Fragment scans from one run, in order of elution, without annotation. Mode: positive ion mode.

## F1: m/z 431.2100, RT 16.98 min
95.0259:4 98.9843:46 161.0728:5 208.9530:12 210.9503:6 225.0441:18 225.0675:8 281.1298:2 311.2953:2 320.9202:2 337.1935:3 343.0167:2 361.0269:3 431.2112:100

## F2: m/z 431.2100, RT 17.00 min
208.9903:13 210.9674:7 225.0001:46 237.2322:7 311.3199:9 318.9181:56 319.9214:9 320.9230:100 337.2043:8 343.1031:24 371.2230:7 375.1985:21 386.2728:7 413.3652:14

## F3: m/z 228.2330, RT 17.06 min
87.9457:4 114.1490:7 125.9272:7 159.0822:4 169.1412:6 170.1444:9 172.0762:7 175.1731:7 183.0433:21 184.1812:7 192.1971:14 210.1414:100 211.0987:38 213.0519:4

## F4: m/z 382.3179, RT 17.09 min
103.0525:100 175.0323:60 322.1992:6 323.2117:4 327.1468:4 336.0902:4 337.1458:28 337.9987:3 340.4019:3 346.1883:4 347.2411:3 350.3757:3 364.1801:35 365.2574:19

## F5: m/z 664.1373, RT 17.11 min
479.3816:33 518.6039:17 600.9585:14 603.6421:15 604.5042:15 607.5431:53 608.5127:59 618.4974:25 619.5266:33 621.4596:100 628.5178:14 629.6368:24 646.4671:85 647.5764:42

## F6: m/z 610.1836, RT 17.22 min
149.0448:16 167.0551:4 184.0733:13 221.0843:29 239.0946:14 266.9990:5 281.0511:16 285.0097:29 299.0618:19 344.9774:4 355.0697:100 400.9845:12 415.0360:10 418.9952:7

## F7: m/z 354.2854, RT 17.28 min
103.0686:100 175.0564:75 266.9567:3 309.2712:6 336.1649:12 337.1926:41

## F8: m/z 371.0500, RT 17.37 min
116.9680:14 159.0149:3 192.8973:2 195.0358:100 268.9496:9 310.9967:9 329.0073:10 353.0436:4 371.0544:6

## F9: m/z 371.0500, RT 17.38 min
129.0543:20 147.0389:23 195.0054:23 241.1810:25 259.1112:74 268.2939:8 269.0183:6 295.0727:13 311.1690:9 326.2780:11 329.0226:100 329.9437:6 353.1670:39 355.1719:35

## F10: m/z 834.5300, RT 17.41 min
207.8556:7 354.9957:6 356.0366:5 357.1210:5 627.5869:9 635.4109:7 649.5115:100 650.5680:4 736.4927:4 747.4767:52 748.4647:10 816.4178:4 817.5657:8

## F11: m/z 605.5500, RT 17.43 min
247.2468:3 265.2112:27 267.2821:6 321.2768:6 531.7198:7 542.5388:2 545.4104:3 546.3171:3 547.4030:14 560.5280:3 569.6158:3 587.5433:8 588.4907:9 605.5563:100

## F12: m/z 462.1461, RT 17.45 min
308.2975:9 332.0935:2 381.3193:2 399.2268:7 416.2984:2 417.2692:7 443.3675:2 444.3049:34 445.0879:100 446.0370:2 454.1507:2

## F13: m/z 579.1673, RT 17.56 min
271.1633:2 279.0309:4 323.0319:3 335.1398:10 433.1570:11 467.1557:2 497.1595:3 523.0579:10 549.1551:100 550.1757:3 561.1866:12 570.2930:4 570.9966:2

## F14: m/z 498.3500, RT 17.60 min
104.1071:54 105.1104:16 124.9999:2 184.0732:100 185.0768:41 186.0776:33 480.3351:12 498.3453:23

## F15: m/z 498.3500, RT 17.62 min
104.0237:8 105.0497:3 184.0058:25 185.0077:11 185.9945:7 478.3495:4 479.3323:38 480.3183:100 480.9576:6

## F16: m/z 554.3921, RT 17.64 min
284.0342:2 413.2486:19 491.3999:5 496.3469:100 497.0749:3 498.1668:2 509.3970:15 536.3345:6 537.3361:4

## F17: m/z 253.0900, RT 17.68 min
123.0539:6 141.1627:4 151.0815:4 169.1031:6 171.1514:4 193.0959:10 195.0898:27 197.1437:8 207.2269:15 209.1046:5 210.9443:49 217.1427:21 235.1576:100 236.1498:9

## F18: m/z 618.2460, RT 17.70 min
225.9384:22 288.9602:2 306.0282:8 344.0825:2 345.9198:2 478.3503:17 558.4458:2 559.3610:2 573.4516:4 574.4262:100 575.1781:3 600.2690:22 601.2736:5

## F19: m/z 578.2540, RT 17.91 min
249.9843:3 265.1161:2 268.0251:4 293.9815:3 321.9642:46 324.0716:3 437.3708:6 488.2711:12 504.4200:3 518.3347:13 520.3555:4 560.2381:100 561.2748:4 569.8076:3

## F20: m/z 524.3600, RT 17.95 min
183.9867:100 185.0701:23 186.0179:13 339.2510:6 461.1887:5 478.3470:6 479.3436:7 496.2631:4 504.4428:2 505.3969:10 506.3616:76 507.3423:4

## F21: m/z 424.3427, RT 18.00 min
221.1743:2 230.2538:2 245.2355:8 263.1542:16 270.3405:4 361.2963:3 364.2990:3 365.2621:100 366.2098:9 379.3195:19 406.2846:25 407.3935:54 424.3436:32

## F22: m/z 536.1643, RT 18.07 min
147.0656:6 149.0449:61 167.0554:12 184.0730:6 221.0842:12 223.0634:10 239.0949:6 281.0512:79 299.0618:100 326.9654:8 341.0182:10 344.9763:25 359.0285:16 415.0367:43

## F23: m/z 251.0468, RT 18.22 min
113.1345:11 117.0963:17 121.1240:11 123.0621:10 153.0425:7 175.0919:22 179.1506:8 191.0566:10 193.1190:8 205.1044:21 209.1254:15 215.1886:23 233.1209:100 234.0504:8

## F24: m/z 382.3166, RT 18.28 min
103.0362:100 175.0716:64 184.1737:4 208.0659:4 267.2635:4 319.0929:6 322.2379:6 336.3938:7 337.2627:40 338.2354:4 347.3326:4 350.2663:4 364.2803:73 365.2838:10

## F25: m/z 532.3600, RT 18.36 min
100.1122:4 319.1097:4 375.1724:100 389.3053:3 390.3101:2 391.3123:13 431.2347:81 487.2974:28

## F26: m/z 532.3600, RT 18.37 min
389.2687:3 390.2874:3 391.2812:17 431.2127:22 487.2322:100 487.9001:3 514.2766:4 515.3995:3

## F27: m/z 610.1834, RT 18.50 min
149.0449:17 167.0552:4 184.0732:20 221.0842:28 239.0948:15 266.9995:4 281.0512:15 285.0097:31 299.0617:20 344.9762:5 355.0699:100 400.9850:13 415.0366:9 418.9952:7

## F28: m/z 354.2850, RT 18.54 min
103.0173:100 175.0376:75 266.9285:8 294.1824:3 309.1276:7 336.2862:12 337.2139:37

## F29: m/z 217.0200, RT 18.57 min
143.1563:13 147.0575:12 155.0765:45 156.0115:9 157.1144:42 158.0436:7 159.0828:17 173.1053:100 175.0730:27 176.0417:62 182.9401:10 189.1167:11 199.1699:80 200.1514:8

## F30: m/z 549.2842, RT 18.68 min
184.1066:17 391.3835:9 435.2171:15 444.3151:10 486.4041:10 488.6752:12 489.4535:12 491.3505:21 493.3054:23 503.5385:12 504.4736:18 531.3723:100 532.5092:17 540.7828:12

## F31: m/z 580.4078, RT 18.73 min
183.9773:100 364.3169:6 439.3531:35 466.2192:7 482.3648:9 517.3949:13 520.3428:10 522.4437:34 524.2415:57 535.3655:46 536.1833:5 562.3494:52 563.4503:6 571.7465:6

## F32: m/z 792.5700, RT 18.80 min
605.5599:14 606.5438:19 607.5199:100 651.6063:5 774.3706:4 775.3496:2

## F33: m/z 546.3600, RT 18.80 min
100.1122:3 104.1071:66 105.1104:6 106.0501:4 110.0605:3 184.0732:100 258.1107:2 339.2891:5 361.2767:2 445.0739:4 486.2677:8 487.2697:42 528.3436:11 546.3530:41

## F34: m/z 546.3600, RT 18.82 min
184.0118:22 339.2447:11 361.2836:13 441.3164:6 459.3448:4 465.2993:3 483.2693:10 486.3005:8 487.3437:23 490.3451:5 500.3316:2 501.2503:23 528.3565:100 529.4084:36

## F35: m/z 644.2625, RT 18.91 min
104.1070:50 166.9405:5 185.0979:100 206.0546:5 226.0139:46 288.9776:19 289.9861:5 305.9806:34 346.0131:5 483.2475:17 504.3446:26 600.4197:14 626.2506:8 644.2622:33

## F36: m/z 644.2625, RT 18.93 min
225.9825:11 305.9828:3 504.3485:13 505.3072:3 545.4023:3 581.4396:7 585.3329:7 598.5577:4 599.4697:6 600.4830:100 601.5760:4 608.3995:4 626.2837:97 627.3651:20

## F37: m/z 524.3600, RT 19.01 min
184.0412:32 185.0297:11 186.0148:5 273.1906:2 463.2574:6 479.2281:5 504.3702:4 505.4005:81 506.3795:100 507.3205:5

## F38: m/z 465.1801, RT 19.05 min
112.9525:3 212.9769:30 258.9380:100 405.3198:2 409.0851:38 419.3803:3 420.2581:6 433.1832:2 446.3523:4 447.2895:10 448.1331:6

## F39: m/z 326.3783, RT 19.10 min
163.1818:2 175.0036:5 250.9601:36 266.1191:2 267.1116:23 268.0812:5 269.1647:2 281.1112:10 284.2428:4 285.1212:32 291.3210:3 308.2450:16 309.2691:10 326.3754:100

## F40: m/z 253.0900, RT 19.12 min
123.0938:5 151.0751:7 169.0761:9 175.1325:5 193.0091:10 195.0747:26 197.1512:9 207.1864:12 209.2186:5 210.1469:7 210.9605:49 217.2216:21 225.1324:5 235.1406:100

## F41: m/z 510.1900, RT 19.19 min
104.1071:15 124.9996:4 184.0732:100 223.0629:12 224.0654:4 225.0488:6 227.0392:4 255.2315:5 281.0513:4 283.0472:9 300.0611:5 301.0580:10 357.0678:5 467.7250:4

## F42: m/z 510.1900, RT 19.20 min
148.9645:7 166.9274:5 222.9700:7 225.0119:6 297.0500:5 299.0460:12 371.1018:5 372.1562:6 373.0627:32 447.1239:71 463.5384:5 464.4527:21 465.0891:100 492.3849:5

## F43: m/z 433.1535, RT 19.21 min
159.0780:3 215.1183:10 223.0427:7 244.9867:9 271.2116:13 279.0804:29 321.0150:34 322.9107:5 335.2166:91 345.0097:2 377.1167:100 415.3311:3

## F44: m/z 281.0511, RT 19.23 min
121.1480:2 125.0702:2 179.1382:5 196.8769:3 221.0556:100 225.2450:2 235.2691:4 237.2552:3 245.1854:10 246.3023:6 263.2708:30

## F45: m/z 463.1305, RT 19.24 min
195.0974:4 197.0600:4 297.2314:7 305.0351:4 308.3536:6 371.0596:4 400.3055:4 405.4775:3 407.2436:4 419.3569:4 420.1879:16 444.3292:11 445.3363:56 446.1026:100

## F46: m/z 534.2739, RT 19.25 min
433.2013:100 478.2285:25 489.1429:13

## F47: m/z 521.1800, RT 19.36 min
184.0473:21 298.9574:30 445.1530:16 457.0426:21 461.2988:17 465.2595:16 475.2373:18 476.3517:37 477.3939:13 487.1002:22 502.3783:49 503.4382:100 505.1544:30 513.1230:21

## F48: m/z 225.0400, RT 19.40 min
105.0337:19 109.1006:7 155.0687:7 190.9985:6 192.8836:6 197.0972:14 207.1500:8 209.0289:100 211.0080:58 218.0462:6

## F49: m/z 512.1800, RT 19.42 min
224.9897:9 299.0946:11 301.1375:5 373.1541:8 374.1053:9 375.0986:26 448.1034:6 449.1211:77 456.2417:6 465.5289:6 466.4676:35 467.1484:100 494.4764:6 495.3823:6

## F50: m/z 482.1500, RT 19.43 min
104.0259:2 283.1756:12 340.3191:3 341.3157:17 419.2779:3 426.3206:4 437.3612:9 462.2676:3 464.2772:100 465.2911:74 466.0956:2

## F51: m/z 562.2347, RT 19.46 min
421.3202:24 433.3258:18 457.2348:19 463.2360:26 465.1653:23 499.1754:54 500.9912:17 502.1448:70 503.3426:70 504.4139:31 506.4017:21 517.3889:50 544.4374:100 545.4092:19

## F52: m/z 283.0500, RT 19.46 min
95.0859:1 200.7823:1 248.9825:1 252.2686:1 264.2689:1 265.2138:1 266.0222:1 267.0162:1 278.1002:1 283.0483:100

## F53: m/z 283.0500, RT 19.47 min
150.9626:12 157.0127:8 177.1855:7 221.0490:6 225.1560:8 226.9119:7 237.0669:9 241.1707:11 241.9659:12 247.1149:22 252.2260:7 264.3021:15 265.2098:100 267.0042:33

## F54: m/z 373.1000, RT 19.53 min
91.0575:3 149.0443:3 267.0027:4 268.9956:18 270.9733:5 283.0481:4 283.2633:14 284.2749:3 285.0102:25 286.0101:18 287.0067:100 290.7077:2 301.0604:9 357.0677:41

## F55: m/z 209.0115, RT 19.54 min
95.0856:94 107.0851:100 109.1017:55 113.0602:51 113.0961:65 121.1010:63 126.0745:49 149.1325:73 151.0745:66 163.1128:57 164.1065:50 191.1068:54 191.1429:93 192.9821:68

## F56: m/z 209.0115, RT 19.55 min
95.1306:5 123.0070:9 147.0672:3 149.1640:12 150.1917:4 151.1209:9 163.1665:6 166.0561:6 167.1222:8 173.1832:4 181.1063:7 191.1203:100 191.9160:3 193.0229:80

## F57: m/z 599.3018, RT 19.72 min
184.9942:11 234.9583:12 313.3284:38 458.2764:12 500.4393:18 507.5584:13 536.5510:15 539.0593:11 541.2034:35 553.4852:21 554.6658:28 581.4943:100 582.4230:27 590.9332:12

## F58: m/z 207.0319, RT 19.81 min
125.0711:42 149.0969:1 163.0525:1 164.9299:3 165.9994:1 189.0920:1 189.1638:1 191.0006:3 192.9800:3 194.9771:1 196.9749:1 207.0323:100

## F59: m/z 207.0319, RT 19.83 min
109.0609:10 125.0495:11 147.1241:19 163.1273:26 165.0598:9 166.0438:18 171.0422:16 188.1446:63 189.0833:100 190.9151:18 192.9548:47 196.0407:12 196.9773:9 204.0164:35

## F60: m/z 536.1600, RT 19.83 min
149.0449:71 167.0554:14 173.0809:7 184.0732:7 221.0842:13 223.0635:9 225.0430:9 281.0514:88 299.0620:100 326.9658:12 341.0182:10 344.9765:38 359.0287:14 415.0368:19

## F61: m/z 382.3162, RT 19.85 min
95.9028:4 103.0755:100 141.1319:5 153.1020:8 176.1521:5 223.1424:5 256.2328:5 285.3531:5 364.3303:7

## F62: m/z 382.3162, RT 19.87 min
103.0432:100 153.1006:3 175.0600:51 278.1948:3 308.1563:3 319.3189:4 322.2066:4 336.3416:4 337.2404:31 340.1686:3 346.2538:6 347.1543:5 364.2529:45 365.2584:8

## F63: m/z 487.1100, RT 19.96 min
151.0518:2 217.0986:14 235.1093:35 281.0703:24 341.0103:1 359.0284:1 431.1758:1 469.2255:1 487.1104:100

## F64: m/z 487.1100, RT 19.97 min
217.0682:4 235.0502:57 281.0237:100 281.9794:3 340.9537:5 343.2485:3 344.2334:2 431.1263:18 441.3221:8 442.2508:5 469.3074:6 470.3519:3 487.1151:85

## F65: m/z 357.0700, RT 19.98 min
114.9930:14 133.0648:6 227.1675:4 245.2427:32 267.0028:22 268.0333:17 268.9898:100 269.7999:4 299.0577:5 311.3207:7 312.3185:8 339.3124:16 340.3527:6 341.1314:13

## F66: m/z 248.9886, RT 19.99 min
151.1220:14 160.9379:11 165.1124:11 173.1323:19 176.1139:12 187.1815:9 189.1525:14 191.1005:11 193.2066:15 205.0819:10 207.0609:23 208.0115:39 221.0943:15 231.2560:100

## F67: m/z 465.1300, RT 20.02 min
257.0574:12 258.2089:10 258.9831:52 283.2127:10 377.2313:14 387.2341:70 405.2264:20 409.0820:100 419.4425:53 420.2843:40 429.4321:10 433.1919:93 447.3589:55 448.2535:51

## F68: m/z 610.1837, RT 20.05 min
149.0448:16 167.0555:3 184.0732:4 221.0840:27 239.0945:14 266.9987:6 281.0509:17 285.0094:32 299.0618:18 344.9759:5 355.0697:100 400.9843:11 415.0367:8 418.9950:7

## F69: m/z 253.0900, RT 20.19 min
137.0942:3 141.0450:3 150.9908:4 168.9676:6 177.0778:5 179.0538:4 193.0410:14 194.9922:33 197.0815:5 207.1800:13 210.9994:48 217.2494:13 235.1083:100 235.8497:3

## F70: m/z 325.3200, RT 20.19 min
95.0855:91 109.1016:93 123.1173:70 140.9709:47 178.1505:54 247.2397:56 265.1075:53 307.2639:100 309.9592:62

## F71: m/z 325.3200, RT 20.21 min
193.1790:6 225.1430:6 265.2417:15 267.2654:8 269.0773:7 279.2273:12 280.1979:31 281.0798:11 283.1377:13 284.1404:6 289.2617:11 306.6932:6 307.3385:100 308.1506:9

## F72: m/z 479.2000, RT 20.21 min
117.0101:100 127.0155:89 147.0204:61 165.0310:16 179.0466:47 195.0414:12 209.0571:23 211.0512:14 227.0677:14 243.0181:31 273.0287:87 323.1769:14 353.1882:16 479.1967:17

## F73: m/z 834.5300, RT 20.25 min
207.9841:8 355.0760:4 356.1098:2 357.0711:4 627.6193:9 649.5746:100 650.6597:4 736.6479:3 747.5193:68 748.5361:12 816.4463:7

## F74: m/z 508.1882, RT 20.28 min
148.9758:9 167.0558:7 223.0007:12 297.0281:15 367.3571:2 371.0844:34 445.0879:63 462.9940:100 490.3824:3

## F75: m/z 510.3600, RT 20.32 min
104.0381:2 184.0123:23 299.1095:2 373.0401:5 447.0570:13 464.4876:5 465.1783:21 492.3570:100 493.3297:3

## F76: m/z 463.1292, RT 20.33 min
127.0158:3 147.0205:5 161.0363:23 163.0519:46 165.0676:8 177.0674:25 179.0467:16 181.0618:5 193.0623:67 197.0573:4 211.0729:14 243.0177:4 257.0338:100 419.2512:4

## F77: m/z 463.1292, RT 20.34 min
178.9183:4 192.9941:5 242.9759:5 256.9919:100 401.2057:5 403.2764:4 405.3121:3 407.1927:8 418.3996:3 419.1935:10 420.2393:3 444.4206:5 445.3723:21 446.1268:44

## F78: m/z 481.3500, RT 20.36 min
168.0042:8 181.0300:7 240.1064:9 274.1519:5 275.0523:5 340.3813:30 418.4010:10 421.2666:63 423.3620:4 425.2447:11 436.4366:20 463.3120:100 464.3800:9 481.3541:90

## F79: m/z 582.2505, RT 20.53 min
147.0205:2 244.9977:6 321.0289:15 377.0918:64 433.1542:100 481.1307:2

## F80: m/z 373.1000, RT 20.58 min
149.0444:2 266.9985:2 268.9962:13 270.9749:3 283.0484:5 283.2633:100 284.2669:22 285.0095:16 286.0095:9 287.0066:62 301.0586:5 357.0679:10

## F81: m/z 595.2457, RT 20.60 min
184.0583:24 194.9688:17 431.2228:18 454.3194:24 488.1306:17 497.4590:16 521.2879:20 535.3765:19 537.4048:25 550.5883:26 576.6823:35 577.3744:100 578.3610:19 586.6450:36

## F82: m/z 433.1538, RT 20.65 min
244.9569:9 318.8864:2 320.9650:21 322.8997:13 335.2361:3 377.0946:100 378.0741:5 415.3005:6 416.2571:3

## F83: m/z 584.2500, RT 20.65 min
147.0205:2 244.9970:6 321.0289:15 377.0914:63 378.0946:4 379.0970:6 433.1538:100 434.1575:6 435.1596:12

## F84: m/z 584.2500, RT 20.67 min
433.1663:100 434.1279:7 435.1531:12 539.2254:19

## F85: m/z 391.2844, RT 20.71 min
113.0937:31 148.9758:91 166.9983:19 260.2685:3 261.0897:19 279.1306:100 280.0712:2 331.2016:2 346.2248:3 373.3049:11 374.2497:3

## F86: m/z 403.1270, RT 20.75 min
267.2685:2 283.2634:100 284.2668:31

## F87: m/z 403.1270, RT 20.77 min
124.9934:2 255.0478:3 283.2168:100 284.2861:29 329.0857:7 340.3573:6 343.2448:6 347.0401:2 357.3163:4 358.1656:10 361.1406:3 367.1954:4 385.2673:12 386.2230:4

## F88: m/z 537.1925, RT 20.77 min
147.0205:20 149.0448:17 165.0311:6 184.0730:5 281.0510:15 282.0517:16 299.0618:18 300.0621:21 321.0286:76 345.9765:5 377.0913:100 416.0370:16 481.1302:17 537.1921:13

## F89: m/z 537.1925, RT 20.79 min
281.0016:2 281.9901:4 364.1941:2 377.0374:100 433.1130:58 481.0971:42 504.0958:8 519.4959:5 520.1357:23

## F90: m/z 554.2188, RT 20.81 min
413.2886:6 433.2021:9 469.0200:5 473.3759:9 491.3542:38 493.8449:8 494.4525:7 496.3970:8 509.4822:41 511.3618:6 518.3069:5 535.5392:6 536.4257:29 537.2669:100

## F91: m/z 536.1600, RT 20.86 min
104.1071:9 149.0448:47 167.0552:9 173.0807:20 184.0731:20 221.0841:13 223.0633:12 281.0511:81 299.0618:100 341.0175:10 344.9762:12 359.0285:14 415.0365:61 503.1071:11

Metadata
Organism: Mus musculus
MS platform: LTQ Orbitrap Velos
Preparation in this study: MPLEx chloroform/methanol extraction of homogenized lung; lipid (organic) phase analyzed by LC-MS/MS on LTQ Orbitrap Velos, positive mode.
This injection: method: lipidomics LC-MS/MS positive mode, LTQ Orbitrap Velos; material: lung; treatment: mock infection (PBS); time: 4 days
Title: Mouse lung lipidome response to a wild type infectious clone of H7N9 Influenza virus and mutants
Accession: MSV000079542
